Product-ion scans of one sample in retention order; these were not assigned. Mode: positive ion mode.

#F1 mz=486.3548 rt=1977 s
283.3398 4 / 343.3895 4 / 367.3740 5 / 370.2140 3 / 396.1978 5 / 399.2606 100 / 400.2632 3 / 401.1780 18 / 426.2805 11 / 427.3059 4 / 428.2754 6 / 440.4734 3 / 442.2769 3 / 450.3207 4 / 451.3551 8 / 467.5543 12 / 468.4258 46 / 469.3745 41

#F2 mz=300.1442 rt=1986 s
152.1350 5 / 155.1808 6 / 182.0608 4 / 198.9927 48 / 200.0772 31 / 211.1503 6 / 221.1444 5 / 223.1539 8 / 226.0771 7 / 239.2194 4 / 241.1577 7 / 242.1313 6 / 258.2863 8 / 265.3005 7 / 281.2301 6 / 282.1950 76 / 283.2513 100 / 284.1363 7

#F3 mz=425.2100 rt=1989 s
123.0367 8 / 237.1837 7 / 251.2517 6 / 267.2398 5 / 281.2028 8 / 295.0969 12 / 337.2092 7 / 351.3010 6 / 353.1857 5 / 365.2255 100 / 367.1973 13 / 379.2856 8 / 381.2804 7 / 383.3677 9 / 389.1930 12 / 406.4433 15 / 407.3259 61 / 408.4098 25

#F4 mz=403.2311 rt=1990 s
255.1889 1 / 271.1195 1 / 273.1508 2 / 283.2879 100 / 284.2637 22 / 301.2455 1 / 311.1921 1 / 313.3316 2 / 329.1509 30 / 343.3126 2 / 345.2108 1 / 357.3275 1 / 359.2436 1 / 361.2243 3 / 367.2719 2 / 384.3278 6 / 385.2848 13 / 386.2793 3

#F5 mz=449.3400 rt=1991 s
142.1814 14 / 239.2020 17 / 290.2723 13 / 291.2610 15 / 309.2924 14 / 319.2897 11 / 335.1722 43 / 361.3215 13 / 369.3781 17 / 387.4215 9 / 389.2807 31 / 391.2122 21 / 403.1794 11 / 405.2991 12 / 413.3573 19 / 430.4198 16 / 431.3484 100 / 432.2668 23

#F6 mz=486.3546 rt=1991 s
100.9352 42 / 149.9972 35 / 223.0313 37 / 234.8348 41 / 255.2311 77 / 265.1418 71 / 279.8046 40 / 283.2631 84 / 311.2978 69 / 329.1730 53 / 343.1266 100 / 343.2219 43 / 367.3582 67 / 369.1231 43 / 401.2584 35 / 462.4069 45

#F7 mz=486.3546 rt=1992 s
283.2718 4 / 354.1981 4 / 398.2431 7 / 399.3283 100 / 401.2022 29 / 423.3163 4 / 426.1148 18 / 427.1965 5 / 428.2989 7 / 440.4201 4 / 441.4295 6 / 442.3307 4 / 450.2321 4 / 451.2506 11 / 467.5621 12 / 468.3150 56 / 469.3140 42 / 477.9446 4

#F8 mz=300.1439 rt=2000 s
101.1019 8 / 111.1084 4 / 199.1073 49 / 200.0352 30 / 211.1833 4 / 240.1974 26 / 241.2101 8 / 253.2005 5 / 254.2407 14 / 256.1429 8 / 258.2084 11 / 264.3053 13 / 265.1783 5 / 271.1304 5 / 272.2740 4 / 281.1675 6 / 282.1578 75 / 283.2120 100

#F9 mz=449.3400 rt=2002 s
133.0399 10 / 142.1406 19 / 239.1804 17 / 290.2514 14 / 291.2511 27 / 309.2190 11 / 319.2658 10 / 335.1755 41 / 361.3046 15 / 369.3607 15 / 389.1127 35 / 391.1547 26 / 403.3917 14 / 405.2397 10 / 413.2018 20 / 430.4255 21 / 431.3554 100 / 432.2779 29

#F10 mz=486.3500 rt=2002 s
92.1079 33 / 152.9308 40 / 187.1325 41 / 213.1117 37 / 219.1177 33 / 250.9236 32 / 255.2311 68 / 265.1406 45 / 281.0714 42 / 283.2644 62 / 311.2939 70 / 329.1710 69 / 343.1295 100 / 361.2385 32 / 382.3344 39

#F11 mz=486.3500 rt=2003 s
178.9904 3 / 209.2151 3 / 343.3192 3 / 397.3346 3 / 399.1997 100 / 400.9857 16 / 425.7498 4 / 426.4555 11 / 427.3091 3 / 428.2929 8 / 440.3212 4 / 441.4324 3 / 451.2517 3 / 459.3962 3 / 467.3725 8 / 468.3827 40 / 469.3589 31 / 477.5424 6

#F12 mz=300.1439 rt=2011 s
168.1340 7 / 184.2198 7 / 199.0725 44 / 200.0784 28 / 225.2803 10 / 226.2599 7 / 239.2914 6 / 240.2881 17 / 241.2060 7 / 243.1740 6 / 244.2738 8 / 254.1295 10 / 257.0885 5 / 258.1446 16 / 273.1732 6 / 281.2877 8 / 282.2716 60 / 283.1621 100

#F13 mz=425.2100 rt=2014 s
181.1587 7 / 237.2040 6 / 239.1436 5 / 251.2039 5 / 267.1870 5 / 281.2084 9 / 295.1607 14 / 337.2037 7 / 343.2010 7 / 351.2542 7 / 364.4506 8 / 365.1945 100 / 367.2483 14 / 379.2656 6 / 389.3274 5 / 406.2381 16 / 407.2789 67 / 408.4072 28

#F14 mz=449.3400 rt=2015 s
239.0941 16 / 290.1495 13 / 291.2544 22 / 308.2989 6 / 309.2314 8 / 319.3224 7 / 335.1594 33 / 343.3265 8 / 349.3148 8 / 369.4362 16 / 389.3032 31 / 391.1616 21 / 403.3751 10 / 405.3216 13 / 413.3948 14 / 431.2331 100 / 432.2850 20 / 440.5157 9

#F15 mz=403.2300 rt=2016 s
273.0061 3 / 283.2262 100 / 284.2372 22 / 285.2147 1 / 286.3023 1 / 312.3737 1 / 313.3324 2 / 329.1207 30 / 343.1175 2 / 345.1123 2 / 357.2767 1 / 359.2373 1 / 361.2111 3 / 367.2492 2 / 384.2372 5 / 385.2222 10 / 386.1767 3

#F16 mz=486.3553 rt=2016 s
111.0661 36 / 213.0496 30 / 219.2193 38 / 283.2648 100 / 296.1300 34 / 329.1702 42 / 343.1290 70 / 343.2226 58 / 444.1893 37

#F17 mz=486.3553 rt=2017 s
283.3189 4 / 311.3686 4 / 315.3068 4 / 337.2711 4 / 366.3723 3 / 398.2404 4 / 399.2311 100 / 401.1845 15 / 409.3423 4 / 426.2726 16 / 428.2610 9 / 441.2440 4 / 442.2825 4 / 450.2486 4 / 451.3699 10 / 467.5557 9 / 468.3785 35 / 469.2771 41

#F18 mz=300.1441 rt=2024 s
143.1307 7 / 169.0406 4 / 195.0438 5 / 199.1713 48 / 200.0201 31 / 210.1054 4 / 212.1857 4 / 240.2963 12 / 241.1367 5 / 242.1720 5 / 254.2241 11 / 255.2375 5 / 258.2902 6 / 264.2253 4 / 265.1680 8 / 272.2534 4 / 282.1405 70 / 283.1674 100

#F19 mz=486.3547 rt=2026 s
106.0499 34 / 128.0310 29 / 142.9406 34 / 256.7310 32 / 265.1413 57 / 283.2633 100 / 292.2709 33 / 307.3057 42 / 327.9149 36 / 343.1265 53 / 343.2198 43 / 354.9745 31 / 365.9557 30 / 390.1338 40 / 463.4802 32

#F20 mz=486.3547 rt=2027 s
255.2877 3 / 311.1743 2 / 325.2564 2 / 343.2936 3 / 356.2658 3 / 371.2856 3 / 399.2111 100 / 401.1923 18 / 413.3074 3 / 426.2655 9 / 427.4927 3 / 428.2828 6 / 440.3638 3 / 442.3177 3 / 451.2736 9 / 467.5295 12 / 468.4069 37 / 469.3120 43

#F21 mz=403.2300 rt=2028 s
273.1404 2 / 283.2343 100 / 284.2474 23 / 312.3416 1 / 313.3335 2 / 329.1123 29 / 343.1773 2 / 345.1456 1 / 357.3409 1 / 359.2175 1 / 361.2178 4 / 367.3823 1 / 384.2879 5 / 385.4084 11 / 386.2517 2

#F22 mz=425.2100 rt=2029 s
123.1007 6 / 233.2753 6 / 239.1676 5 / 251.1659 5 / 295.0783 11 / 311.1819 5 / 337.2033 12 / 351.2457 6 / 364.4441 7 / 365.1946 100 / 367.2407 12 / 379.3037 9 / 381.2180 6 / 383.2549 6 / 389.2612 8 / 406.3239 18 / 407.2624 68 / 408.2936 31

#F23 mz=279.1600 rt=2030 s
109.1417 4 / 123.1128 4 / 149.0010 37 / 151.1582 6 / 165.1084 7 / 166.9698 100 / 179.1449 8 / 191.1170 6 / 203.1698 4 / 205.1092 15 / 219.0230 17 / 221.0668 11 / 233.1934 13 / 235.1661 7 / 243.1918 14 / 251.1058 6 / 261.1539 76 / 262.0842 7

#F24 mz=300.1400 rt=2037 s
168.2180 6 / 199.1490 59 / 200.0286 43 / 212.0284 6 / 224.9862 7 / 239.1892 7 / 240.1425 27 / 242.1252 7 / 243.2345 5 / 249.2926 9 / 254.2477 13 / 256.1874 8 / 257.1988 5 / 258.1736 16 / 259.2115 5 / 281.1512 10 / 282.2266 89 / 283.1013 100

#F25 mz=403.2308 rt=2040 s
255.1524 1 / 269.1490 1 / 273.1385 2 / 283.2757 100 / 284.2481 22 / 313.2923 2 / 329.1403 30 / 343.2049 1 / 357.4022 1 / 359.3325 1 / 361.1468 5 / 367.3722 1 / 384.2663 5 / 385.2622 12 / 386.2816 3

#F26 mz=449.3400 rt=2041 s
99.0929 7 / 141.0948 15 / 239.1191 13 / 289.1646 8 / 290.1941 16 / 291.1079 23 / 299.3226 7 / 319.2178 9 / 335.1446 45 / 361.2425 9 / 369.3040 18 / 389.1035 37 / 391.2834 16 / 403.2904 10 / 405.1836 11 / 413.2815 13 / 431.3632 100 / 432.1891 20

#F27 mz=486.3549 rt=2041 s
119.0426 34 / 199.9277 41 / 218.8296 36 / 255.2288 66 / 283.2629 100 / 290.3107 42 / 329.1754 76 / 343.1276 73 / 343.2260 69 / 367.3603 59 / 422.3531 41 / 426.3008 35 / 433.8393 38 / 459.9044 41

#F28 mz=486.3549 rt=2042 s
283.2819 5 / 325.2491 3 / 343.0195 7 / 365.2414 3 / 398.3117 6 / 399.2135 100 / 401.1006 12 / 425.6718 6 / 426.3810 12 / 427.2780 4 / 428.2441 10 / 440.3369 3 / 442.2593 4 / 450.0897 6 / 451.2342 13 / 467.4438 11 / 468.3578 45 / 469.2607 39

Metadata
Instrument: LTQ Velos ETD
Study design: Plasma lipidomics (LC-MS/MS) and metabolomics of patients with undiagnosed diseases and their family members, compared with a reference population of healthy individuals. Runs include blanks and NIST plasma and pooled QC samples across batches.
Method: LC-MS/MS lipidomics, positive mode
Run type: blank
Project: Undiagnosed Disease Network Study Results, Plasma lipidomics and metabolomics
